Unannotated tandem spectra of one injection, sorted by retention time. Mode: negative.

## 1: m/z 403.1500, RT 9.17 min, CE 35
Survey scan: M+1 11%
#ProductMz,I %
256.2396,8
272.9615,5
289.0030,57
357.2929,100
384.2855,10
385.4026,2

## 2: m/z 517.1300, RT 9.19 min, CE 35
#ProductMz,I %
273.0848,2
289.0368,3
401.0273,3
403.0098,47
471.1812,100

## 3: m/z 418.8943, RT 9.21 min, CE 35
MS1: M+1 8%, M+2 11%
#ProductMz,I %
288.3097,5
289.0591,30
304.9420,100

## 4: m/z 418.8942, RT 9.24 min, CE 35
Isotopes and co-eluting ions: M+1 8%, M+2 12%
#ProductMz,I %
288.2540,4
289.0025,30
304.9890,100

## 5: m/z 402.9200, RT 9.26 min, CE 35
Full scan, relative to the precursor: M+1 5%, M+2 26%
#ProductMz,I %
256.2983,3
273.0913,5
287.0402,3
288.9899,100
357.2305,35
384.2844,3

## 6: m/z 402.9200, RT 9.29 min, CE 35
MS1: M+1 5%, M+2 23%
#ProductMz,I %
256.1538,2
272.9980,7
287.0274,2
288.9026,100
357.2068,27
384.2906,2

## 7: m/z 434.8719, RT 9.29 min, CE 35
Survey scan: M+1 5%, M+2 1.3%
#ProductMz,I %
304.9300,100

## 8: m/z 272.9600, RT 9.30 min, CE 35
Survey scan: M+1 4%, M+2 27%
#ProductMz,I %
114.8716,5
145.1413,6
158.9159,100
198.9595,3
229.0745,46

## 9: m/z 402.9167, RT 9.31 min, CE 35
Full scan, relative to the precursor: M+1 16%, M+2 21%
#ProductMz,I %
273.0891,6
287.0807,2
288.9625,100
357.2907,22
384.3181,2

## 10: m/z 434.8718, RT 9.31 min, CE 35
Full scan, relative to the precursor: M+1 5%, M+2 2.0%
#ProductMz,I %
304.9034,100

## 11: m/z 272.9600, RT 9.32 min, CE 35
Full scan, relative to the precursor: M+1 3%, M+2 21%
#ProductMz,I %
114.9612,4
145.1315,5
158.8756,100
228.9803,39

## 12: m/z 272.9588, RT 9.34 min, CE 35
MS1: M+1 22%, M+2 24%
#ProductMz,I %
114.9721,5
145.0457,5
158.8914,100
229.0486,38

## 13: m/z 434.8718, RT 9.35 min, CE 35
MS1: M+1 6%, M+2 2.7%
#ProductMz,I %
304.9400,100

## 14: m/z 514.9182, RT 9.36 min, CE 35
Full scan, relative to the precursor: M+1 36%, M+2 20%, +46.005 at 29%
#ProductMz,I %
272.9901,7
288.9998,9
401.0559,5
402.8702,100
471.2942,6

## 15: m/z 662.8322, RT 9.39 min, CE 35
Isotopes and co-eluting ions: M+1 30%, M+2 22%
#ProductMz,I %
288.9983,2
305.0206,3
402.9633,2
418.9151,14
435.0136,3
532.0945,5
532.9650,12
546.9469,6
548.7875,100

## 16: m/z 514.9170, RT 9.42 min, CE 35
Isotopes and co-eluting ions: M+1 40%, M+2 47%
#ProductMz,I %
272.9989,6
289.0277,9
401.0048,2
402.8660,100
471.2545,4

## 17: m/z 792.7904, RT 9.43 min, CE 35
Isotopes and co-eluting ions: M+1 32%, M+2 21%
#ProductMz,I %
434.9456,3
532.8903,3
548.9094,15
564.8718,5
662.9153,10
676.8737,4
678.7357,100

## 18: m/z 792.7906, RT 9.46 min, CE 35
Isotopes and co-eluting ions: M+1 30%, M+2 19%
#ProductMz,I %
304.8893,4
434.9653,3
532.7486,5
548.9323,20
564.7184,5
662.9437,14
676.8117,8
678.0634,8
678.8485,100

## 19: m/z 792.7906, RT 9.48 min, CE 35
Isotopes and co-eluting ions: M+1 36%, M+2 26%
#ProductMz,I %
418.8460,3
434.9827,3
532.8696,4
548.8966,16
564.8237,6
662.7569,13
676.8128,3
678.1917,11
678.7936,100

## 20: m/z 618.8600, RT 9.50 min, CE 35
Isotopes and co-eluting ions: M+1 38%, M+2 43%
#ProductMz,I %
504.0305,3
572.9532,100

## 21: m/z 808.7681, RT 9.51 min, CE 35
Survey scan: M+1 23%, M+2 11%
#ProductMz,I %
305.0121,2
434.9301,5
548.9926,9
564.8397,16
678.1808,4
678.8112,33
694.7429,100

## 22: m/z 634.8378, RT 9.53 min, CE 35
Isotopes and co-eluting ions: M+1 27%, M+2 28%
#ProductMz,I %
518.8919,3
519.8857,5
520.9738,4
588.8631,100

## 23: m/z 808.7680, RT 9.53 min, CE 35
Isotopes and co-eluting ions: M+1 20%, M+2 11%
#ProductMz,I %
304.9250,2
434.8477,4
548.8642,9
564.7820,15
678.2772,9
678.9516,24
694.7352,100

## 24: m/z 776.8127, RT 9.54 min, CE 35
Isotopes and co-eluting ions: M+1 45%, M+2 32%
#ProductMz,I %
419.0071,4
532.9424,17
548.8803,14
646.7806,5
660.9321,7
662.1214,9
662.8209,100

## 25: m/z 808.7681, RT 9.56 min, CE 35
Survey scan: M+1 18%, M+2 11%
#ProductMz,I %
434.9279,5
548.9448,9
564.9130,16
678.0535,5
678.8831,34
692.9328,2
694.7292,100

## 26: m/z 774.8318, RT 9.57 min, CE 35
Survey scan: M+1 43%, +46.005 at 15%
#ProductMz,I %
418.9380,4
532.9478,19
548.8687,7
646.8476,5
660.7382,7
662.7499,100

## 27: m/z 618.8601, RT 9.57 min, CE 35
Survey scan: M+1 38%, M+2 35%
#ProductMz,I %
504.0662,3
504.9890,2
572.8517,100

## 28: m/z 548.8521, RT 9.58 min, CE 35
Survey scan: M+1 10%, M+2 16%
#ProductMz,I %
288.9787,8
304.9691,19
418.9089,29
420.0106,7
434.8678,100
435.8570,8

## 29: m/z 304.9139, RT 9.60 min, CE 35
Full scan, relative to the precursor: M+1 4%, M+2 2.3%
#ProductMz,I %
131.0021,4
174.9124,100
260.8788,7

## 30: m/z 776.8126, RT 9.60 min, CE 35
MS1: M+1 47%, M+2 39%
#ProductMz,I %
418.9078,4
532.9429,13
548.9199,12
646.8942,4
660.8275,4
662.7510,100

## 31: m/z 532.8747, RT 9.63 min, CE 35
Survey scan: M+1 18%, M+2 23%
#ProductMz,I %
288.9559,12
304.9296,4
402.9146,8
418.8962,100
487.2225,3

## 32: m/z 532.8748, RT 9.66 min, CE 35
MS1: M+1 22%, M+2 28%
#ProductMz,I %
289.0211,13
304.9523,5
403.0597,8
418.8669,100

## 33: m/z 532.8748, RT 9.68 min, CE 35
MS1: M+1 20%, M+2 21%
#ProductMz,I %
288.9536,13
305.0077,4
402.4940,3
403.0999,7
418.8535,100
487.2385,2

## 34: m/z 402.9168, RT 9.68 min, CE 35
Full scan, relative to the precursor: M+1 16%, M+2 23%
#ProductMz,I %
273.0710,5
288.9333,100
357.1999,3

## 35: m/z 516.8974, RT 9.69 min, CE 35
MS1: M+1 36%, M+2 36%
#ProductMz,I %
272.9744,6
274.1422,2
288.9920,10
290.0402,2
402.9176,100
404.0131,44
471.2273,4

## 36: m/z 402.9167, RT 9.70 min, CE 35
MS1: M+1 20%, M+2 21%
#ProductMz,I %
272.9863,5
288.9208,100
357.2514,2

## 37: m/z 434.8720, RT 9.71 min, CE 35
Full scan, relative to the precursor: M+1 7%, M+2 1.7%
#ProductMz,I %
304.9727,100

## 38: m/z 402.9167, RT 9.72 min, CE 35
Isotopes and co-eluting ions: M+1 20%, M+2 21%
#ProductMz,I %
272.9923,4
274.1132,2
288.9816,100
290.0220,34
357.1748,7

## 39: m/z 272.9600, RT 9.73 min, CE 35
#ProductMz,I %
114.9467,5
158.9064,100
198.9545,3
228.9107,28

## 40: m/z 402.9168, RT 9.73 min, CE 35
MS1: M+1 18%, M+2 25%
#ProductMz,I %
273.0871,4
288.9246,100
357.2867,2

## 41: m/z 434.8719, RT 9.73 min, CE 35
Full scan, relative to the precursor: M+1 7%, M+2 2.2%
#ProductMz,I %
175.0148,2
304.9156,100

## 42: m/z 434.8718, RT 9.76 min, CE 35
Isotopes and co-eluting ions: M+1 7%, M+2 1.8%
#ProductMz,I %
304.9211,100

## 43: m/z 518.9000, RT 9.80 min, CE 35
#ProductMz,I %
273.0403,6
273.9845,3
275.0779,7
288.9466,13
289.9659,3
291.0750,4
402.9616,71
403.9974,65
404.9376,100
472.1530,3

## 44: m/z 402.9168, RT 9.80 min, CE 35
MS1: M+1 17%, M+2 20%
#ProductMz,I %
272.9680,4
288.9537,100
289.9621,25
357.2132,6

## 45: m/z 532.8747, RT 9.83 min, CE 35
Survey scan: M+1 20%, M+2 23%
#ProductMz,I %
289.0010,13
290.0925,3
304.9855,4
403.0244,7
404.1087,2
418.8846,100
419.9694,19

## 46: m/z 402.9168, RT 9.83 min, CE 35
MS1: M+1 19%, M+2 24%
#ProductMz,I %
174.8917,2
274.0023,9
288.9197,90
290.0034,100
357.2191,7

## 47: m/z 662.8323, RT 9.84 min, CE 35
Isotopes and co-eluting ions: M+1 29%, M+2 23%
#ProductMz,I %
289.0741,2
305.0199,4
402.9177,3
418.9152,15
434.9590,3
532.8981,11
546.9559,2
548.7888,100

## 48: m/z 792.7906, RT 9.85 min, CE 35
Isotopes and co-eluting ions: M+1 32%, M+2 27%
#ProductMz,I %
419.0550,3
434.9344,2
532.9454,3
548.7658,15
564.8648,6
662.8338,12
676.9053,2
678.7542,100

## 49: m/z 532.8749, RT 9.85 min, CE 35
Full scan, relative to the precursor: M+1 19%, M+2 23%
#ProductMz,I %
289.0370,14
290.0257,2
304.9949,5
403.0478,7
404.0791,3
418.9120,100
419.9644,17

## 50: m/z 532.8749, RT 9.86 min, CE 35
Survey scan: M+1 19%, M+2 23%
#ProductMz,I %
175.0279,2
288.9990,17
290.0120,6
290.9626,9
305.0244,7
404.0227,7
405.0164,11
418.9162,100
419.9919,72
420.9254,72

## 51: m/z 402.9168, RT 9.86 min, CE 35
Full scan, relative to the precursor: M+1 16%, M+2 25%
#ProductMz,I %
273.9688,3
275.0310,5
289.0121,100
290.0088,51
290.9561,71

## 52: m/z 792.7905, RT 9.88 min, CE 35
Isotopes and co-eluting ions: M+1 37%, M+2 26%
#ProductMz,I %
418.9130,3
434.9195,3
532.8235,4
548.9016,14
564.8600,5
662.8397,13
678.7884,100

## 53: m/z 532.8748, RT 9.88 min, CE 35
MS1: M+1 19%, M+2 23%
#ProductMz,I %
288.9513,15
290.0399,3
305.0056,4
402.9792,8
404.0168,3
418.8687,100
419.9544,19

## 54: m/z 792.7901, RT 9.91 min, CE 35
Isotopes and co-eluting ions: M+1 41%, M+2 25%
#ProductMz,I %
418.9681,2
434.8765,3
532.8265,4
548.8339,16
564.8201,4
662.7817,10
678.7550,100

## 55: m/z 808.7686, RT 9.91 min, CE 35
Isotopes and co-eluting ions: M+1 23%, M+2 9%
#ProductMz,I %
304.8584,2
434.9349,4
548.8174,9
564.8859,15
678.8466,35
694.7318,100

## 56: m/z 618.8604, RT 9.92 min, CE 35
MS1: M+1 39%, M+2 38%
#ProductMz,I %
572.8598,100

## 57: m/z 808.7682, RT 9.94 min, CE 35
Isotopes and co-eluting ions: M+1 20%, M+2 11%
#ProductMz,I %
434.9087,7
548.7943,9
564.9197,13
678.1525,3
678.9083,32
694.7555,100

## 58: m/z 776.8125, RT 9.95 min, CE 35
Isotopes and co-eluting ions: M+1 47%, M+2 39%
#ProductMz,I %
418.8731,4
532.8677,14
548.9803,8
646.8676,8
661.0106,3
662.8316,100

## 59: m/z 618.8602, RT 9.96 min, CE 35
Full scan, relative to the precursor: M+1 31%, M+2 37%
#ProductMz,I %
503.9858,3
504.9922,2
572.8813,100

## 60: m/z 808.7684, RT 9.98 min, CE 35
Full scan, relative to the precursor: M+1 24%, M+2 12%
#ProductMz,I %
304.9806,2
434.8898,5
548.9073,7
564.8043,18
678.7501,32
694.7614,100

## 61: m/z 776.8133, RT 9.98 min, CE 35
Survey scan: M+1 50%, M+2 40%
#ProductMz,I %
419.0218,4
532.9251,13
548.8966,12
646.7396,6
660.8165,2
662.7535,100

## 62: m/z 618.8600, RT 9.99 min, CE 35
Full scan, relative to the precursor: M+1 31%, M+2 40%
#ProductMz,I %
572.8864,100

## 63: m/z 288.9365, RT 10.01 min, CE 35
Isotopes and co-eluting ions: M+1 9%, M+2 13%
#ProductMz,I %
159.0009,9
174.9578,100
244.9961,24

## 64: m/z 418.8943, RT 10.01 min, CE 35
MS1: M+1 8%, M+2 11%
#ProductMz,I %
288.9811,29
304.9360,100

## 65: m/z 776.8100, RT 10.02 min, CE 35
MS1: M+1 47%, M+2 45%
#ProductMz,I %
418.9644,4
532.9359,15
548.8189,11
646.7772,5
660.8502,3
662.7812,100

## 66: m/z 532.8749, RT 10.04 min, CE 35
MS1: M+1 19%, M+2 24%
#ProductMz,I %
289.0391,13
305.0475,4
403.0043,10
418.8953,100

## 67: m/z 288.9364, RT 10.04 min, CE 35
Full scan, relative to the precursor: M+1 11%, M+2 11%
#ProductMz,I %
130.9943,3
158.9447,8
174.9028,100
244.9106,26

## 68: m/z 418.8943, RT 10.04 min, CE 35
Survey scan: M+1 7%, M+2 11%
#ProductMz,I %
288.9697,27
304.9274,100

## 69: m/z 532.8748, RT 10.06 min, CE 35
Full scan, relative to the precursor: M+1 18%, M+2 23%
#ProductMz,I %
289.0394,14
305.0316,4
402.9769,8
419.0132,100

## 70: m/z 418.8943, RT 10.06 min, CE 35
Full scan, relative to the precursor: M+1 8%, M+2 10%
#ProductMz,I %
288.9744,25
304.9081,100

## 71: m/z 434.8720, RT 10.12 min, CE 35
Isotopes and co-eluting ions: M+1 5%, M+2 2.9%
#ProductMz,I %
304.9191,100

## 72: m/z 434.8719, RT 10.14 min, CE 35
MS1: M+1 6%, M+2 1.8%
#ProductMz,I %
304.9052,100

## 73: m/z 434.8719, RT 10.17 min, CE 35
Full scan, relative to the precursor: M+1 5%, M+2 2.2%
#ProductMz,I %
304.9224,100

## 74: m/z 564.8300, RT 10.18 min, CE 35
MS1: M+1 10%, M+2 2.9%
#ProductMz,I %
304.9964,35
434.8282,100

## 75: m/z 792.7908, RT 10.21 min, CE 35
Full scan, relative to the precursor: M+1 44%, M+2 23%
#ProductMz,I %
419.0012,3
434.9040,5
532.8933,4
548.8477,14
549.7956,11
564.8393,3
662.9626,15
663.8209,11
678.0085,8
678.7646,100
679.7645,63

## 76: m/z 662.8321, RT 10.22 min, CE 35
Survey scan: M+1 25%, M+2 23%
#ProductMz,I %
288.9669,2
304.9910,5
402.9542,2
418.9225,15
434.9647,5
532.7947,13
547.0399,2
548.8296,100

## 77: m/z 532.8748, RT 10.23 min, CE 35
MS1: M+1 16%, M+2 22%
#ProductMz,I %
289.0134,14
290.0728,3
305.0213,4
403.0143,8
404.0651,3
418.9547,100
419.9380,19

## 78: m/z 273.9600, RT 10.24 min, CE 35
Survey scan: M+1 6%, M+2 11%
#ProductMz,I %
114.9687,5
116.0211,2
158.9149,100
159.9099,44
228.9289,16
229.9277,20

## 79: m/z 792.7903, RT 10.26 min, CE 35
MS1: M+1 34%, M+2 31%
#ProductMz,I %
305.0609,2
434.8247,3
533.0645,3
548.9316,16
564.6647,5
662.7556,9
678.7460,100

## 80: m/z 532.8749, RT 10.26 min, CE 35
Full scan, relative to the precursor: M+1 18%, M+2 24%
#ProductMz,I %
288.9989,13
290.0742,2
305.0321,5
402.9814,8
404.0571,3
418.9040,100
419.8945,25

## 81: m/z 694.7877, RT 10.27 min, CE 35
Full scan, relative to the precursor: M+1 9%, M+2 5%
#ProductMz,I %
305.0116,11
435.0252,35
564.8408,100

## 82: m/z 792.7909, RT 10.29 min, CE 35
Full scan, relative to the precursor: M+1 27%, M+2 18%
#ProductMz,I %
419.0551,3
434.8199,3
548.9046,16
564.8951,7
662.8384,13
676.8775,3
678.8389,100
718.8065,2

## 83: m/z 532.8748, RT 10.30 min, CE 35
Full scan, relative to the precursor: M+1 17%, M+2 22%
#ProductMz,I %
288.9962,13
290.0098,3
305.0270,4
402.9525,7
403.9586,3
418.9005,100
419.8919,24

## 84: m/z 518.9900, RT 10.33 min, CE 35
#ProductMz,I %
174.9908,8
274.9922,3
289.0408,18
305.0105,100
389.1443,3
402.9313,17
403.9244,9
404.9437,58

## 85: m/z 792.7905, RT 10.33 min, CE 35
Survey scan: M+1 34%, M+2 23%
#ProductMz,I %
418.9323,5
532.8265,7
548.7618,13
562.9516,5
564.6767,4
662.8636,21
676.8632,6
678.2495,16
678.8956,100
718.5306,2
730.7936,3

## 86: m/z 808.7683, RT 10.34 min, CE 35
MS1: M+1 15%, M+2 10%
#ProductMz,I %
434.8554,5
548.8686,13
564.8685,16
678.7799,32
694.7418,100

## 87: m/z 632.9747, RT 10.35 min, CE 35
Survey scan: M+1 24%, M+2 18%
#ProductMz,I %
289.0571,24
304.9201,26
402.9100,6
418.8768,100
516.8972,3
518.0586,4
519.0051,34

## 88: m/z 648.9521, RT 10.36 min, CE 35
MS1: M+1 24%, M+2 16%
#ProductMz,I %
289.0096,6
304.9386,50
389.1927,2
405.0786,6
418.9771,22
434.9073,100
518.9528,12
532.8634,12
534.0139,13
535.0630,67

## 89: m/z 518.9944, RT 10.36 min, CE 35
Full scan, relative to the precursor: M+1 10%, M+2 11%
#ProductMz,I %
174.9292,9
288.9568,15
305.0137,100
389.0613,6
402.9320,13
404.0920,11
405.0847,42

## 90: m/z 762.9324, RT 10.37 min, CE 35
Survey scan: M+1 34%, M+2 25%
#ProductMz,I %
289.0529,5
305.0050,12
418.9742,25
434.8693,15
519.0403,2
532.4739,3
533.1008,4
534.8568,3
548.8010,100
632.9658,5
647.0287,5
648.3087,7
648.9124,62

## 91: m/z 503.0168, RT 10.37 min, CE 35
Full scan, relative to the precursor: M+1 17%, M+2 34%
#ProductMz,I %
174.9201,7
273.0573,2
275.0144,2
288.9941,100
389.0760,12

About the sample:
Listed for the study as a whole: food metagenome, blank sample
Instrument: LTQ-FT (Thermo Fisher Scientific)
This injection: food: Cheese (Parmesan); organism: food metagenome
Dataset: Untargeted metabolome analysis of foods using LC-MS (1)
